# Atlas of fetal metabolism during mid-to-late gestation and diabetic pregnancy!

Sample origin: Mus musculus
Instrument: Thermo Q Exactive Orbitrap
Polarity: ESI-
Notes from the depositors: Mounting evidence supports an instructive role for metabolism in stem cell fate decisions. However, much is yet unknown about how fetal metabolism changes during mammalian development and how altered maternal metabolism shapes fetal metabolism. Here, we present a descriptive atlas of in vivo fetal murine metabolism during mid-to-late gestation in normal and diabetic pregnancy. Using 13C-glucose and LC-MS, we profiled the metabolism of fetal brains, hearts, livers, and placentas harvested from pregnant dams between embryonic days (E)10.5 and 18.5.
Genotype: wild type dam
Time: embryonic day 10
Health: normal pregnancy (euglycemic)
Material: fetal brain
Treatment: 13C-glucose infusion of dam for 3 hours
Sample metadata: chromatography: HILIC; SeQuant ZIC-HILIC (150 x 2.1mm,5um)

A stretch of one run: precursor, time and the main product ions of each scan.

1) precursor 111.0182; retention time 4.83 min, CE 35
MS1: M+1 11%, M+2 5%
50.040:66 68.994:999 69.033:75 94.897:70

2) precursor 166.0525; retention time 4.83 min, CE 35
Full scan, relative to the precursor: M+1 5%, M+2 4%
68.994:35 79.956:334 80.963:32 166.052:999

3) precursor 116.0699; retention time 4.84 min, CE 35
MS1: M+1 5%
59.012:49 59.984:651 60.991:148 71.012:35 72.044:113 72.968:57 73.028:112 74.023:999 75.026:27 86.023:122 98.023:192 116.070:244

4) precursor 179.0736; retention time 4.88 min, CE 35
80.963:437 110.070:449 135.044:512 137.033:999 138.065:387 151.014:466 154.061:463 163.038:735

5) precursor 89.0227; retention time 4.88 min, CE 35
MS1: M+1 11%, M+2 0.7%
71.012:24 87.007:21 89.023:999

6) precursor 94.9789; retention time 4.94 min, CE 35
67.028:27 76.968:999 94.979:684

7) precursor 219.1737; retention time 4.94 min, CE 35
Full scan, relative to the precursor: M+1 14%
101.070:8 219.174:999

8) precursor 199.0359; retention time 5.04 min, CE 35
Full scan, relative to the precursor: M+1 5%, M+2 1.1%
62.962:999 80.973:296 128.995:30 199.036:972

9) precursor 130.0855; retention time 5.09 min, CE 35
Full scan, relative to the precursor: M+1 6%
59.023:10 86.059:10 88.039:6 112.039:8 130.085:999

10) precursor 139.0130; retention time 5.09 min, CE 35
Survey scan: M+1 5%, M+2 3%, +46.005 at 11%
67.029:77 95.023:999 96.027:31

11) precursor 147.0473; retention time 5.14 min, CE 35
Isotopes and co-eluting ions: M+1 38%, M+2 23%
59.012:116 70.028:122 71.012:123 71.031:125 74.023:999 75.026:391 84.044:117 85.028:141 85.047:378 86.050:99 87.007:250 99.026:239 100.039:222 104.034:92 116.034:99 117.037:323 118.040:198 147.047:265

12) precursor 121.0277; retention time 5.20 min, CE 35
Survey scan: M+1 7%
71.012:61 85.947:18 89.022:28 93.033:88 103.918:20 104.909:19 121.028:999

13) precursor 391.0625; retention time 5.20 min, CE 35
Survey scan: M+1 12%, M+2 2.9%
57.033:26 62.962:169 80.973:33 85.028:44 129.017:340 191.018:46 199.036:999

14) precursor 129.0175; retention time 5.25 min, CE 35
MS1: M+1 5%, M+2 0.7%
55.017:27 57.033:457 58.992:142 67.017:999 68.994:144 71.012:45 83.012:39 85.028:132 129.017:87

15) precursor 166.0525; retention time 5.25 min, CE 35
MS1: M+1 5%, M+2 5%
68.994:50 79.956:360 80.963:29 166.052:999

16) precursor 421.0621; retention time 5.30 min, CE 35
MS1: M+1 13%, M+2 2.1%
62.962:159 80.972:23 166.052:29 199.036:999

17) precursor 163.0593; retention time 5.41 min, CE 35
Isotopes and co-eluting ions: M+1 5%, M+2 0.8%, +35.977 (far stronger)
57.033:30 59.012:99 71.012:329 73.028:73 83.012:143 85.028:158 89.023:58 96.964:25 97.028:28 99.007:22 101.023:999 102.026:21 113.023:358 125.023:23 131.033:98 163.059:555

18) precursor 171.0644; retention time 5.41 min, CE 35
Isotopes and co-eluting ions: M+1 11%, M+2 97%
58.028:390 70.028:173 71.012:203 73.028:88 96.007:230 99.007:127 101.070:216 111.007:87 111.055:565 113.034:150 114.018:300 127.049:428 129.065:123 129.091:183 131.044:166 154.946:980 155.044:999 155.947:90

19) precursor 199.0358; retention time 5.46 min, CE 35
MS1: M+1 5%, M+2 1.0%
62.962:971 80.973:280 199.036:999

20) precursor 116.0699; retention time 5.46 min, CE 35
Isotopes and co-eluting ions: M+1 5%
59.012:8 60.991:9 73.028:13 98.023:7 116.070:999

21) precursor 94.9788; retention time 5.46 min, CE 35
76.968:999 94.979:734

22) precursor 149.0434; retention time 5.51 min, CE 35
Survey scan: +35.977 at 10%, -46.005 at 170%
79.956:127 80.963:175 106.979:191 108.019:999 108.043:166 122.035:192 136.015:206 139.871:141

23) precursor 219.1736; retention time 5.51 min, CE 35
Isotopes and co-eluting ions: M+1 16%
144.043:5 219.174:999

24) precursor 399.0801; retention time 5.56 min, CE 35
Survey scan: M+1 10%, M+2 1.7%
62.962:154 80.973:26 199.036:999

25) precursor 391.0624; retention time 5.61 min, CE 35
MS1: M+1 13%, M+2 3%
62.962:160 80.973:28 85.028:24 111.007:20 129.017:148 155.014:20 199.036:999

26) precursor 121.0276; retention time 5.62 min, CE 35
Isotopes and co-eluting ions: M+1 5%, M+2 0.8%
71.012:19 79.956:28 93.033:72 94.991:24 121.028:999

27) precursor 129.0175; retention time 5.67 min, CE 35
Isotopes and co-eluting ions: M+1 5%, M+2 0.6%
55.017:33 57.033:433 58.992:138 67.017:999 68.994:96 71.012:40 83.012:33 85.028:182 129.018:101

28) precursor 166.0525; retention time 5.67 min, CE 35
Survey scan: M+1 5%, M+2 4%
68.994:37 79.956:361 80.963:29 166.052:999

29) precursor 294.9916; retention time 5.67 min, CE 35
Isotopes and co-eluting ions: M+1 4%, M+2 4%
60.967:28 71.012:28 83.012:206 111.007:955 120.975:548 129.017:342 138.986:987 144.995:147 155.014:999 166.053:47 170.991:63 188.985:407 189.001:78 193.778:33 214.982:43 219.947:37 232.992:509 251.001:42

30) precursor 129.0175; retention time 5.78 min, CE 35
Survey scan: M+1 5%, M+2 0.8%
57.033:25 59.012:47 59.024:25 70.028:159 70.898:20 72.008:32 74.023:31 85.064:24 87.043:96 88.039:999 89.042:35 102.018:150

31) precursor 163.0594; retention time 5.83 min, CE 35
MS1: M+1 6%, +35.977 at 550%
59.012:140 71.012:464 73.028:82 83.012:105 85.028:198 89.023:92 96.964:86 101.023:999 101.876:33 108.117:28 113.023:400 117.054:47 120.044:44 131.033:74 135.944:37 145.050:46 147.044:46 163.059:600

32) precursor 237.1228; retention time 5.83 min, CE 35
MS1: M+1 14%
61.987:33 114.054:35 155.149:11 163.199:11 166.052:359 192.799:11 193.133:128 237.123:999

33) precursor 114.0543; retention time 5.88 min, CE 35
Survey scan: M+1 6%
66.033:16 71.012:6 86.023:8 114.054:999

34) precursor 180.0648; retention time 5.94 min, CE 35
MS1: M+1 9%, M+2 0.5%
72.007:317 74.023:34 93.033:249 106.040:24 107.048:23 119.048:643 134.059:31 163.038:999 164.042:37 180.065:911

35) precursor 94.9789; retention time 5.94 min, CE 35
76.968:999 94.979:673

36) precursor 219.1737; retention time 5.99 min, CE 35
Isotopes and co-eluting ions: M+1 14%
114.054:8 135.028:10 219.174:999

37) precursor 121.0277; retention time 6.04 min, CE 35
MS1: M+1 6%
65.893:21 93.033:93 94.992:36 121.028:999

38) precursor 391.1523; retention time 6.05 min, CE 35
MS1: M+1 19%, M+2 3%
72.008:23 93.033:31 119.049:24 163.038:93 166.053:224 180.065:999 196.063:75 199.036:93

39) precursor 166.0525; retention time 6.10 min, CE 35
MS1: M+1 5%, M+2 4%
68.994:48 79.956:359 80.963:35 124.006:11 166.052:999

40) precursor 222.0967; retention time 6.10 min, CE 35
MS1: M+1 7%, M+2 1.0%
57.033:95 59.012:91 59.984:102 60.991:999 71.012:129 73.028:361 83.012:53 84.044:42 87.007:52 101.023:315 130.049:100

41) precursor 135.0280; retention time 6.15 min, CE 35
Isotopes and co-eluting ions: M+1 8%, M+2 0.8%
59.012:48 71.012:25 72.991:150 75.007:999 89.023:39 117.018:87 135.028:720

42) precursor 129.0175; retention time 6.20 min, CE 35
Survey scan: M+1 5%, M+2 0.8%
55.017:33 57.033:436 58.028:37 58.992:662 64.920:22 67.017:999 68.021:26 68.994:536 71.012:39 73.028:33 83.012:82 85.028:539 99.007:30 129.017:136

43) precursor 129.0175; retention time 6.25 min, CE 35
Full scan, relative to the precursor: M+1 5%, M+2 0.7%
70.028:303 72.958:56 72.992:165 85.028:75 86.023:111 87.044:234 88.039:999 90.970:96 114.018:987

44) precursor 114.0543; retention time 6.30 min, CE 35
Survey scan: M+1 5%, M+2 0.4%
66.033:15 71.012:34 71.048:7 86.023:7 114.054:999

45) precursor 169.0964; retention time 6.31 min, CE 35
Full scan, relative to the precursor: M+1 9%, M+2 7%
65.052:24 66.033:24 71.012:46 74.996:23 76.047:25 125.059:86 125.095:90 126.021:29 142.122:57 169.096:999

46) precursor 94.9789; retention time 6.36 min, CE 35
76.968:999 94.979:670

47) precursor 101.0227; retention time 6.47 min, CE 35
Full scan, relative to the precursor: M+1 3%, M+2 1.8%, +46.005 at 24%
56.994:999 57.033:83 60.991:591 71.012:56 73.028:70 83.012:50 101.022:47

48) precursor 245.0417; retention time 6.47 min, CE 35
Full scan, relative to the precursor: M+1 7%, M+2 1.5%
78.957:331 96.968:27 152.994:999 171.005:519 245.042:454

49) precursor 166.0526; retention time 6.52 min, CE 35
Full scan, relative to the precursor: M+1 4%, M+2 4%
68.994:85 69.008:19 75.007:14 79.956:374 80.963:31 96.019:81 97.003:18 124.013:499 142.024:28 166.053:999

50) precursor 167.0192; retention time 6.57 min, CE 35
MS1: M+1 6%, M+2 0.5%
68.994:42 69.008:28 96.019:90 97.003:17 124.013:581 142.024:18 167.019:999

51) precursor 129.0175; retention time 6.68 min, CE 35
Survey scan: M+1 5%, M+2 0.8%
57.033:423 58.992:167 67.017:999 68.994:176 71.012:44 73.027:26 74.023:152 83.012:86 85.028:758 129.017:198

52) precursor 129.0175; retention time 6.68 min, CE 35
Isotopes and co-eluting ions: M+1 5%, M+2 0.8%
58.028:129 71.012:67 74.023:972 85.028:101 85.039:78 86.059:120 87.043:602 87.055:999 88.039:349 92.926:111 94.923:174 112.039:274 113.034:91 114.018:147

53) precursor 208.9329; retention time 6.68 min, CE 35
57.033:61 71.012:65 72.991:999 75.007:73 87.007:574 89.023:50 91.002:161 92.926:101 101.023:47 111.007:47 112.986:73 129.017:84 135.029:53 142.997:214 154.945:118 172.924:50 172.956:95 173.092:224

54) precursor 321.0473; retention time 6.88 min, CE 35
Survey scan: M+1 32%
73.878:24 78.917:111 78.957:999 80.915:978 85.028:49 87.007:23 96.968:245 118.049:63 125.034:584 150.979:36 176.994:206 195.005:427 202.039:123 220.050:94 227.284:23 249.025:27 317.938:25 321.047:40

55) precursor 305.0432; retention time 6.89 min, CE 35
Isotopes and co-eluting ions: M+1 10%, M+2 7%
74.023:99 86.023:44 92.926:101 94.923:999 99.055:37 118.050:29 128.033:244 141.065:44 143.044:449 146.044:36 160.006:77 166.053:42 167.044:47 177.032:33 179.044:38 196.063:65 210.087:65 226.053:28

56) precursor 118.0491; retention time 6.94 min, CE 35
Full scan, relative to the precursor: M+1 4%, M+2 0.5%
71.012:25 72.007:999 74.023:958 118.049:431

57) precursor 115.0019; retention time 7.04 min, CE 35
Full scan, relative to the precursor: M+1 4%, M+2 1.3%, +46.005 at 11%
71.012:999 115.002:98

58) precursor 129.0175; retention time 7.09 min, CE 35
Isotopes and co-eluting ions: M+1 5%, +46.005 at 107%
57.033:132 58.992:454 67.017:362 68.049:22 68.994:392 71.012:36 83.012:35 85.028:251 88.039:999 107.109:20 111.007:32 129.017:51

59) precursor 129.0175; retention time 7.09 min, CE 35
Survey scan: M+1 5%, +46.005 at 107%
74.023:303 85.027:131 87.043:999 88.039:525 89.042:796 90.043:121

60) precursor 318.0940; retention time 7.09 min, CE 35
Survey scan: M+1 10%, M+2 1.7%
60.992:247 78.957:493 96.968:96 122.983:40 124.999:368 152.994:256 167.010:45 171.005:999 181.025:61 182.057:120 197.020:248 226.047:99 256.094:26

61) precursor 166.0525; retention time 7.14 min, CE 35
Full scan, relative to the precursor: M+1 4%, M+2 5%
68.994:100 75.007:8 79.956:350 80.963:38 126.001:15 166.052:999

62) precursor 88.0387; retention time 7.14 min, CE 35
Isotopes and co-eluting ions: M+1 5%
86.023:5 88.039:999

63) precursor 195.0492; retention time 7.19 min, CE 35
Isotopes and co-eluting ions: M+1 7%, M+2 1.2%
57.033:31 59.012:109 71.012:94 72.991:54 75.007:999 85.028:49 87.007:114 89.023:177 99.007:51 101.023:28 111.007:24 129.017:232 141.018:48 159.029:35 160.840:98 177.039:266 195.049:768

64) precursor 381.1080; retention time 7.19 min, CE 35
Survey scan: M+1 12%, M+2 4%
79.956:35 124.006:999

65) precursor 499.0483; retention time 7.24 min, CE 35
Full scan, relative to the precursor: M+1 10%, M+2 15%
124.006:999

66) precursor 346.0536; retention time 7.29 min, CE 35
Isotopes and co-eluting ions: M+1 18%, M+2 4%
78.957:999 96.968:357 134.045:154 138.978:23 150.978:46 192.989:21 211.000:23 346.054:37

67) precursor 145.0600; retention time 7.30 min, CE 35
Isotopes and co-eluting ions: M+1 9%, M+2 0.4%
58.028:28 71.012:159 72.007:52 74.023:88 82.028:33 84.044:175 86.023:32 87.007:35 98.023:47 101.070:158 107.023:55 109.039:170 115.002:93 125.034:156 127.049:875 128.033:409 128.053:56 145.060:999

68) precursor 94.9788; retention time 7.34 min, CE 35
76.968:999 94.979:735

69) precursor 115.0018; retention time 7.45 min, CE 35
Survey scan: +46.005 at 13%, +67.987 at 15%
59.012:229 60.992:357 72.007:458 72.968:116 73.028:999 73.908:52 74.023:428 74.992:68 98.023:55 99.007:92

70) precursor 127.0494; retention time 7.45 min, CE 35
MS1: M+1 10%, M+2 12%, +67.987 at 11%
88.039:999

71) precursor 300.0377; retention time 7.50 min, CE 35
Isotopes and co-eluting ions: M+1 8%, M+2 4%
71.012:39 79.956:42 87.007:29 115.002:168 124.006:999 175.023:244

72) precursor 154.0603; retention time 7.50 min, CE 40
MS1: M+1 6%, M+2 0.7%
66.033:17 67.028:62 72.007:107 80.036:52 81.044:117 93.022:14 93.044:679 94.047:24 108.055:104 109.039:66 110.071:208 112.026:17 118.039:30 136.050:67 137.034:536 138.037:20 154.060:999

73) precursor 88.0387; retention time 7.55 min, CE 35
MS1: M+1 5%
71.012:6 74.947:6 86.023:6 88.039:999

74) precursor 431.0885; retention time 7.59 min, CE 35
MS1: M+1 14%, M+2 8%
74.023:74 79.956:41 86.023:34 99.054:40 124.005:999 128.033:267 143.044:454 146.044:40 153.065:35 160.006:111 166.097:24 167.044:33 177.032:41 179.044:110 210.087:132 254.077:85 272.087:71 306.075:51
